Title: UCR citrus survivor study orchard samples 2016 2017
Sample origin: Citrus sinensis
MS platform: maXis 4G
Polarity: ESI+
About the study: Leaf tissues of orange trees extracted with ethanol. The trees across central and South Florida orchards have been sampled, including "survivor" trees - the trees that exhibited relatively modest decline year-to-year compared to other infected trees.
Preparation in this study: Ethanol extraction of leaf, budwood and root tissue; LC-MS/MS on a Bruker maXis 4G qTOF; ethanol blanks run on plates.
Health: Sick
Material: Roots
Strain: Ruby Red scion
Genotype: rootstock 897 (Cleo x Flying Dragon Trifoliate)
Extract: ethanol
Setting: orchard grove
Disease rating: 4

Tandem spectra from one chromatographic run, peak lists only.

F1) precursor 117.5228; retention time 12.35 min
84.887:100.0, 102.943:80.9, 94.941:52.4

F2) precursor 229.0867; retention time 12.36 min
229.084:100.0, 159.045:25.0, 187.040:22.2, 163.968:21.6, 175.043:21.6, 184.892:19.1, 187.078:12.5, 149.069:11.2, 186.983:10.9, 175.996:10.0, 213.054:7.8, 213.113:7.5, 153.067:7.2, 227.035:6.9, 119.974:6.6, 202.053:6.6, 129.973:6.2, 181.963:6.2

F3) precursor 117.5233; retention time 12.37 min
112.953:100.0, 76.933:82.0

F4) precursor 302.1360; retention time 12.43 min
302.138:100.0, 184.890:14.6, 300.234:13.0, 162.904:12.6, 274.824:12.6, 283.170:12.6, 107.966:10.2, 237.891:9.4, 240.899:9.4, 103.039:8.9, 284.290:7.7, 180.920:7.3, 258.928:7.3, 261.897:7.3, 253.901:6.5, 300.129:5.3

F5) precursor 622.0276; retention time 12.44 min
622.032:100.0, 190.905:13.8, 540.001:13.8, 619.070:11.0, 329.960:8.7, 619.759:8.7, 289.951:8.2, 342.792:8.2, 477.991:7.8, 277.109:7.3, 619.365:7.3, 151.911:6.9, 184.887:6.7, 271.139:6.3, 424.784:6.1, 177.089:5.9, 620.135:5.9, 435.225:5.8

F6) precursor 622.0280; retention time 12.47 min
622.024:100.0, 619.745:10.8, 190.901:9.0, 172.105:6.8, 284.809:6.7, 446.310:6.7, 290.934:6.4, 242.846:6.1, 284.986:6.1, 619.381:6.1, 408.255:5.9, 393.965:5.8, 620.066:5.8, 220.239:5.6, 236.811:5.3, 351.967:5.2, 125.994:4.7, 266.175:4.7

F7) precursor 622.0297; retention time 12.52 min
622.029:100.0, 190.905:17.7, 619.362:15.4, 254.928:10.4, 465.965:10.4, 182.978:9.9, 112.860:9.1, 311.945:9.1, 586.903:8.4, 81.073:8.1, 351.970:8.1, 94.068:7.8, 175.134:7.8, 456.805:7.8, 176.044:7.3, 298.881:7.3, 437.245:7.0, 144.002:6.8

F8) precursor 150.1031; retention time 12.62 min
150.104:100.0, 116.972:18.3, 122.082:10.5, 123.092:10.5, 134.065:9.3, 136.098:7.4, 108.906:5.4

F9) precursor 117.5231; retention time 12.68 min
95.950:100.0, 76.931:45.8, 94.944:45.8

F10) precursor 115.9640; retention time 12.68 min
115.964:100.0, 74.938:49.8, 92.947:14.1, 76.934:11.9, 91.966:11.2

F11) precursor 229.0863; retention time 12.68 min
229.088:100.0, 147.043:22.2, 188.109:12.7, 186.986:10.8, 214.061:8.9, 181.981:8.6, 142.994:8.0, 189.063:7.8, 199.042:7.8, 200.975:7.8, 171.099:7.5, 137.125:7.2, 210.115:7.2, 134.962:6.9, 119.961:6.6, 188.040:6.6, 204.997:6.6, 141.984:6.4

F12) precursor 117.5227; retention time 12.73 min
94.942:100.0

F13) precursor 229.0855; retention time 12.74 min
229.089:100.0, 163.964:39.1, 175.039:37.7, 119.975:22.1, 187.043:21.4, 181.978:19.9, 213.058:19.9, 189.108:19.2, 145.957:14.9, 184.887:12.8, 172.094:12.5, 135.112:11.4, 185.092:11.0, 185.994:11.0, 186.111:10.3, 186.975:10.3, 117.978:10.0, 189.054:10.0

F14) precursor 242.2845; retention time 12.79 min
242.283:100.0, 120.079:13.1, 189.055:12.1, 169.072:10.5, 211.083:8.9, 163.962:8.3, 226.173:8.3, 85.103:8.0, 224.106:8.0, 228.889:7.3, 128.966:7.0, 238.920:7.0, 141.131:6.1, 113.052:5.7, 198.065:5.7, 220.027:5.7, 201.978:5.4, 90.968:5.1

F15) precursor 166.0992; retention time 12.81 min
166.099:100.0, 124.086:62.5, 125.085:27.3, 148.086:19.3, 121.079:13.3, 126.080:8.0, 149.093:8.0, 138.101:7.2, 136.100:6.8

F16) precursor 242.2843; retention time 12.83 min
242.286:100.0, 133.973:12.7, 171.093:9.3, 228.872:8.8, 171.062:8.2, 126.134:7.3, 212.089:7.3, 115.930:7.1, 229.001:5.9, 201.974:5.6, 210.884:5.6, 217.966:5.4, 153.058:5.1, 225.162:5.1, 189.047:4.5, 190.064:4.5, 235.984:4.5, 132.054:3.1

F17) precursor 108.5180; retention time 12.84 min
98.011:100.0, 97.009:86.4

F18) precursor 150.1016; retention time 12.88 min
150.103:100.0, 105.032:12.2, 148.113:11.8, 123.089:11.4, 111.070:10.1, 134.062:10.1, 124.073:5.1

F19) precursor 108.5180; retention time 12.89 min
103.081:100.0

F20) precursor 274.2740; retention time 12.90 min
274.277:100.0, 130.005:18.8, 269.860:13.1, 154.963:11.5, 124.098:10.7, 201.106:10.7, 89.000:10.2, 107.966:10.2, 163.883:10.2, 206.893:9.8, 85.102:9.4, 127.964:9.0, 233.122:9.0, 198.128:8.6, 271.875:8.6, 251.918:8.2, 214.097:7.0, 260.250:7.0

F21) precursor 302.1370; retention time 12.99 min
302.138:100.0, 300.160:18.2, 80.944:15.9, 185.899:14.4, 282.944:10.2, 98.106:9.5, 258.901:9.5, 162.906:9.1, 204.871:9.1, 300.204:9.1, 237.896:8.7, 243.093:8.0, 191.110:7.2, 239.889:7.2, 300.297:6.8, 255.898:6.1, 236.119:4.5, 300.326:4.2

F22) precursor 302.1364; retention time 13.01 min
302.138:100.0, 222.174:18.4, 233.900:16.3, 90.979:13.4, 218.865:12.1, 158.963:10.9, 228.126:10.5, 122.091:9.6, 127.121:9.6, 162.906:8.8, 208.052:8.8, 212.238:7.9, 167.123:7.5, 246.147:6.7, 162.998:4.6, 300.184:4.6

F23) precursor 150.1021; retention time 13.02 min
150.104:100.0, 133.074:20.5, 133.936:12.2, 127.009:11.4, 94.032:9.8, 135.099:9.1, 109.079:8.3, 112.063:7.1, 121.956:7.1, 121.078:5.9

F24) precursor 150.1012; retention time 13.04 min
150.102:100.0, 80.948:13.5, 119.154:12.1, 109.077:11.4, 110.084:9.7, 105.033:8.6, 111.086:8.3, 124.087:8.3, 135.068:8.3, 108.899:5.9, 108.081:5.5, 136.104:5.2

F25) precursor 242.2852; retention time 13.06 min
242.287:100.0, 121.098:7.6, 199.087:7.3, 184.099:7.1, 184.891:7.1, 182.207:6.9, 199.221:6.9, 159.044:5.9, 160.956:5.9, 201.119:5.7, 203.004:5.0, 115.962:4.7, 228.892:4.3, 222.155:3.8, 106.947:3.5, 160.911:2.6

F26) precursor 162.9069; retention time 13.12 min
162.906:100.0, 122.071:36.6, 117.981:34.8, 127.976:31.3, 82.064:30.4, 119.972:27.7, 135.091:25.0, 134.961:24.1, 114.953:20.5, 121.080:20.5, 135.057:18.7, 135.974:17.9, 136.086:17.9, 133.970:17.0

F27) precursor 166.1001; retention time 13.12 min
166.100:100.0, 124.086:52.3, 148.089:16.8, 107.062:15.4, 82.025:13.1, 150.077:11.1, 132.061:10.4, 80.948:10.1, 121.103:10.1, 125.083:9.4, 126.075:8.1, 137.109:8.1, 85.086:7.7, 123.083:7.0, 147.093:5.4

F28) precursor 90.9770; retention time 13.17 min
88.006:100.0, 79.000:56.2, 88.505:56.2

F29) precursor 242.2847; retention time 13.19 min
242.284:100.0, 90.979:18.9, 183.074:12.7, 181.915:12.0, 196.966:11.6, 147.047:10.2, 203.099:10.2, 184.070:9.8, 172.974:8.4, 203.181:8.4, 118.965:7.6, 185.090:7.3, 228.892:6.9, 236.912:6.9, 197.994:6.5, 210.879:6.2, 235.886:6.2, 162.909:5.8

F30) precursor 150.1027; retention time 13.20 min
150.105:100.0, 124.083:19.9, 128.959:14.8, 133.083:13.6, 109.079:11.4, 122.963:11.4, 107.061:10.2

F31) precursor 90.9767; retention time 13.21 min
88.005:100.0, 89.004:20.6, 88.024:16.5, 79.001:15.0, 90.975:11.3

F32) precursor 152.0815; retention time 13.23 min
152.084:100.0, 95.063:16.6, 135.928:15.5, 135.092:15.0, 133.923:14.4, 135.073:12.3, 110.075:11.8, 121.064:9.6, 112.083:9.1, 119.086:9.1, 83.061:6.4

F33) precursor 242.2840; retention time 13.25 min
242.283:100.0, 189.051:14.9, 240.283:12.5, 135.072:9.2, 182.190:9.2, 120.065:8.9, 184.066:8.6, 202.052:8.6, 106.951:7.6, 169.096:7.3, 143.055:6.9, 185.079:6.9, 235.914:6.9, 184.883:6.6, 145.065:6.3, 221.001:6.3, 229.887:6.3, 156.093:5.9

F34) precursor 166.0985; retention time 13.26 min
166.100:100.0, 124.086:45.4, 84.043:8.6, 107.050:8.6, 150.066:8.6, 106.900:7.6, 126.131:7.2, 124.048:6.6, 125.084:4.9, 126.074:4.6

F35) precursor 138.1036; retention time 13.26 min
138.102:100.0, 117.963:11.3, 123.077:8.6, 97.078:7.0, 121.038:7.0, 115.961:6.3, 116.968:5.3

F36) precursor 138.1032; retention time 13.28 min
138.104:100.0, 92.063:17.2, 116.973:15.7, 121.076:9.7, 110.096:9.0, 120.054:7.8

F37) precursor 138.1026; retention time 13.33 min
138.101:100.0, 119.061:14.8, 82.074:12.3, 110.067:11.2, 119.956:9.7, 95.035:9.4, 96.058:9.4, 121.070:7.9, 123.085:7.2, 116.968:6.1

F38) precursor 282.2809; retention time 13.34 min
282.280:100.0, 240.270:19.9, 114.093:18.5, 210.189:14.3, 154.941:12.2, 228.888:12.2, 214.968:11.9, 199.127:11.2, 221.144:10.8, 233.859:10.5, 261.893:10.5, 151.069:9.8, 224.123:9.8, 121.096:9.4, 125.131:9.4, 175.106:9.1, 97.098:8.0, 228.199:8.0

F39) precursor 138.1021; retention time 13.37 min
138.100:100.0, 110.069:21.2, 82.066:14.9, 96.080:12.5, 96.057:10.1, 115.961:7.7, 121.078:6.7, 116.974:5.8

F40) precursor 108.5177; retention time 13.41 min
106.015:100.0

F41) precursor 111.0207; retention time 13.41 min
97.009:100.0, 106.016:32.3, 109.019:27.1, 88.004:24.2, 98.005:19.4, 107.011:14.6, 82.044:6.3, 102.134:6.1, 82.937:5.2, 89.002:4.8, 106.967:2.9, 108.920:2.3

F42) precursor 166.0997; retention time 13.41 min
166.100:100.0, 124.085:39.5, 150.072:14.8, 109.087:9.9, 83.061:8.7, 149.075:8.1, 84.060:7.8, 80.949:7.0, 125.075:7.0, 126.088:5.8, 123.091:4.9, 122.087:4.7

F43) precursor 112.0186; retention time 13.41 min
97.009:100.0, 106.014:52.9, 98.008:51.5, 88.006:30.1, 107.012:27.7, 109.020:26.9, 110.016:23.7, 89.004:22.8, 100.013:18.8, 86.907:12.4, 97.059:10.1, 96.938:5.2, 96.989:4.0

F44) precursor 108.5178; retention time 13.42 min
107.011:100.0

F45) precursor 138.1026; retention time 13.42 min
138.105:100.0, 107.961:9.6, 123.086:7.9, 122.087:7.4, 97.068:7.1, 110.068:6.2, 116.974:5.4

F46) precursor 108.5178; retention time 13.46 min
80.940:100.0

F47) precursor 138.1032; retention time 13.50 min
138.104:100.0, 116.972:15.1, 115.968:9.5, 112.076:7.7, 97.077:7.4, 98.051:6.9, 111.056:6.3, 120.082:5.8, 117.957:5.3

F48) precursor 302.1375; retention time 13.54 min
302.137:100.0, 90.978:12.1, 179.114:10.2, 113.039:8.9, 283.170:8.6, 240.109:7.8, 218.879:7.0, 80.949:6.7, 233.904:6.5, 137.012:6.2, 297.883:6.2, 188.095:5.9, 285.171:5.6, 203.067:5.4, 259.092:5.4, 259.869:5.4, 285.296:5.1, 113.132:4.8

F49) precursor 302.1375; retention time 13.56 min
302.136:100.0, 80.946:12.2, 284.187:10.7, 107.966:10.2, 263.894:9.9, 200.868:9.6, 158.105:8.4, 139.067:7.2, 300.142:6.6, 257.048:6.3, 90.976:6.0, 140.104:5.7, 273.203:5.4, 297.692:5.4, 157.984:4.5, 261.897:4.2, 240.903:3.3

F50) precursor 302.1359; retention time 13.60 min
302.137:100.0, 284.187:12.6, 244.856:10.6, 283.171:8.8, 90.975:8.6, 243.940:7.3, 184.888:7.1, 237.891:7.1, 237.986:7.1, 243.098:7.1, 282.908:6.8, 218.911:6.6, 118.049:6.1, 259.004:5.8, 242.853:5.6, 298.827:5.3, 210.092:5.1, 242.082:5.1

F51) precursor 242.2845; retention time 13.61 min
242.282:100.0, 107.967:13.1, 90.975:9.1, 161.960:7.2, 163.070:7.0, 202.998:7.0, 80.943:6.7, 156.103:6.7, 179.980:6.7, 197.988:6.7, 156.016:6.4, 240.223:6.2, 211.880:5.9, 183.142:5.4, 189.055:5.4, 198.065:5.4, 186.107:5.1, 203.120:5.1

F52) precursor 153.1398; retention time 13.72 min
153.140:100.0, 124.087:13.2, 95.062:11.7, 136.074:9.0, 96.057:8.1, 110.071:6.9, 112.086:6.9, 111.065:5.7, 134.069:5.7, 109.076:5.4

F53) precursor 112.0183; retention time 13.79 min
97.009:100.0, 106.017:56.2, 109.019:49.2, 107.013:43.3, 88.004:23.8, 110.016:17.9, 98.008:17.6, 89.003:17.4, 91.051:9.3, 100.013:7.5, 105.103:7.0, 84.046:6.7, 98.997:6.0

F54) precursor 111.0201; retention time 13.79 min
106.014:100.0, 88.005:45.6, 97.010:37.6, 98.007:30.8, 109.020:23.2, 79.000:18.6, 89.003:14.5, 91.050:8.7, 99.011:8.4, 108.874:5.3, 109.089:4.2

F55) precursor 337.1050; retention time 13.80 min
337.105:100.0, 167.925:2.8, 190.903:2.7, 298.929:2.6, 316.290:2.5, 335.168:2.2, 268.912:2.0, 269.001:2.0, 322.255:2.0, 308.969:1.9, 321.208:1.8, 82.947:1.7, 90.976:1.7, 218.916:1.7, 268.962:1.7, 292.156:1.7, 191.901:1.6, 210.092:1.6

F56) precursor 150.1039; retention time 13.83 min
150.105:100.0, 82.945:23.1, 109.077:21.1, 80.948:16.2, 133.075:12.9, 124.091:7.9, 110.071:7.6

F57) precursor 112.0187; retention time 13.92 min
97.010:100.0, 98.007:44.1, 107.015:40.9, 88.002:35.2, 109.019:24.5, 110.014:21.6, 100.013:20.2, 112.020:17.0, 106.013:16.1, 78.996:10.4, 89.870:10.1, 84.993:7.8, 99.004:7.5, 74.937:7.2, 97.128:6.9, 99.896:6.1

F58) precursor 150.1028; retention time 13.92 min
150.105:100.0, 82.947:19.0, 123.091:14.4, 80.948:11.8, 108.069:9.8, 124.089:8.9, 133.077:7.9, 123.050:6.9, 134.067:5.2, 134.094:5.2

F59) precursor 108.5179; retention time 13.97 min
98.948:100.0

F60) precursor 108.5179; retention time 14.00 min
80.938:100.0, 99.509:100.0, 108.520:100.0
